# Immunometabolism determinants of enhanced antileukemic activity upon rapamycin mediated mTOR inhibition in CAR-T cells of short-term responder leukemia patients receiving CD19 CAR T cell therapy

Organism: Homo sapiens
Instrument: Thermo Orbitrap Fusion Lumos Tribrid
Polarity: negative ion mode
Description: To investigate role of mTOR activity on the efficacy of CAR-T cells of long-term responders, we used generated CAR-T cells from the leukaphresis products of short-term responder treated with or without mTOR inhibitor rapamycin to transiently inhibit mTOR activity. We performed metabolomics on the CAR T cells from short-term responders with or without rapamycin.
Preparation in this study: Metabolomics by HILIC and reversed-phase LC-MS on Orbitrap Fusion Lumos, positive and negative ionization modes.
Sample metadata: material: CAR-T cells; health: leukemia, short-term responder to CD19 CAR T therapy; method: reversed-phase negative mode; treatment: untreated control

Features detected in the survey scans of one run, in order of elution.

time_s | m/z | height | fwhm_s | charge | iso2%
715 | 415.1976 | 7.5e4 | 13 | - | -
715 | 233.1547 | 7.2e4 | 164 | - | -
716 | 311.1501 | 2.5e5 | 8 | - | -
716 | 261.1526 | 2.2e5 | 45 | - | -
716 | 315.1814 | 1.4e5 | 87 | - | -
716 | 259.1369 | 8.7e4 | 36 | - | -
716 | 223.1340 | 8.0e4 | 2 | - | -
716 | 265.1080 | 6.9e4 | 4 | - | -
716 | 363.1427 | 6.8e4 | 4 | - | -
716 | 295.1551 | 3.7e5 | 5 | - | -
716 | 238.0847 | 2.0e5 | 4 | - | -
717 | 243.0065 | 3.3e5 | 77 | - | -
717 | 163.0015 | 9.9e4 | 14 | - | -
718 | 283.1548 | 1.4e5 | 77 | - | -
718 | 167.0714 | 1.4e5 | 7 | - | -
718 | 309.1714 | 8.0e4 | 3 | - | -
719 | 357.1553 | 6.9e4 | 74 | - | -
719 | 208.9843 | 5.3e5 | 17 | - | -
719 | 211.0975 | 3.1e5 | 8 | - | -
719 | 236.9793 | 8.7e4 | 10 | - | -
719 | 245.1757 | 7.9e4 | 3 | - | -
720 | 231.0064 | 5.4e5 | 18 | - | -
720 | 159.0073 | 1.3e5 | 132 | - | -
721 | 237.0355 | 1.9e5 | 56 | - | -
721 | 187.1340 | 8.0e4 | 22 | - | -
721 | 519.0281 | 7.4e4 | 18 | - | -
722 | 173.1183 | 1.1e5 | 6 | - | -
722 | 167.1078 | 1.1e5 | 8 | - | -
722 | 287.1499 | 1.0e5 | 44 | - | -
722 | 371.2073 | 7.2e4 | 13 | - | -
722 | 459.0295 | 7.0e4 | 5 | - | -
722 | 306.9834 | 6.9e4 | 18 | - | -
722 | 227.0926 | 6.8e4 | 3 | - | -
723 | 297.1708 | 4.6e5 | 23 | 1 | -
723 | 237.1109 | 4.0e5 | 4 | - | -
723 | 216.9928 | 2.1e5 | 37 | - | -
723 | 369.1913 | 7.3e4 | 10 | - | -
723 | 355.1761 | 1.1e5 | 63 | - | -
723 | 197.1183 | 1.0e5 | 4 | - | -
723 | 541.0136 | 7.2e4 | 8 | - | -
724 | 176.9979 | 5.6e5 | 22 | - | -
724 | 270.1710 | 1.7e5 | 4 | - | -
724 | 151.0012 | 9.9e4 | 43 | - | -
724 | 163.8975 | 7.3e4 | 96 | - | -
725 | 245.0232 | 1.1e5 | 45 | - | -
725 | 327.1449 | 8.1e4 | 11 | - | -
725 | 399.0283 | 7.7e4 | 7 | - | -
726 | 371.1709 | 9.6e4 | 52 | - | -
726 | 493.0325 | 7.0e4 | 8 | - | -
726 | 328.9865 | 7.0e4 | 2 | - | -
726 | 253.1080 | 1.3e5 | 5 | - | -
726 | 303.1813 | 8.8e4 | 3 | - | -
726 | 364.9870 | 8.5e4 | 16 | - | -
726 | 361.0322 | 8.5e4 | 43 | - | -
726 | 243.0257 | 6.9e4 | 7 | - | -
726 | 385.1868 | 6.9e4 | 8 | - | -
727 | 417.2132 | 2.0e5 | 12 | - | -
727 | 159.1027 | 2.9e5 | 6 | - | -
727 | 132.9909 | 1.6e5 | 105 | - | -
727 | 433.2079 | 8.3e4 | 7 | - | -
727 | 429.2130 | 8.1e4 | 48 | - | -
727 | 433.2442 | 8.0e4 | 6 | - | -
727 | 547.0228 | 7.7e4 | 6 | - | -
727 | 400.9880 | 7.3e4 | 7 | - | -
727 | 166.0510 | 6.9e4 | 4 | - | -
728 | 235.0199 | 1.7e5 | 74 | - | -
728 | 265.0302 | 1.0e5 | 61 | - | -
728 | 270.9831 | 7.9e4 | 11 | - | -
728 | 349.0312 | 7.6e4 | 6 | - | -
729 | 255.0261 | 4.8e5 | 67 | - | -
729 | 345.2284 | 1.6e5 | 7 | - | -
729 | 327.1811 | 8.5e4 | 33 | - | -
729 | 376.9864 | 7.9e4 | 4 | - | -
729 | 257.1758 | 2.4e5 | 12 | - | -
729 | 323.1501 | 1.7e5 | 8 | - | -
729 | 246.9833 | 8.8e4 | 47 | - | -
729 | 500.9997 | 7.9e4 | 6 | - | -
730 | 185.1183 | 2.0e5 | 8 | - | -
730 | 316.9480 | 1.2e5 | 169 | - | -
730 | 375.2023 | 9.9e4 | 54 | - | -
730 | 447.1870 | 9.2e4 | 3 | - | -
730 | 507.2806 | 7.8e4 | 3 | - | -
730 | 495.0102 | 7.5e4 | 3 | - | -
730 | 457.0324 | 7.3e4 | 4 | - | -
730 | 357.0614 | 2.6e5 | 4 | - | -
730 | 152.0354 | 1.1e5 | 6 | - | -
730 | 151.0401 | 1.1e5 | 6 | - | -
730 | 549.0200 | 9.0e4 | 18 | - | -
730 | 533.0063 | 8.8e4 | 20 | - | -
730 | 415.2339 | 8.3e4 | 39 | - | -
731 | 289.0108 | 6.2e5 | 117 | - | -
731 | 271.1550 | 3.7e5 | 6 | - | -
731 | 283.0200 | 3.4e5 | 114 | - | -
731 | 273.1706 | 2.5e5 | 5 | - | -
731 | 225.0158 | 1.8e5 | 31 | - | -
731 | 321.1344 | 1.7e5 | 4 | - | -
731 | 224.9793 | 1.6e5 | 13 | - | -
731 | 401.0878 | 1.2e5 | 3 | - | -
731 | 477.0385 | 1.1e5 | 20 | - | -
731 | 449.2394 | 1.0e5 | 75 | - | -
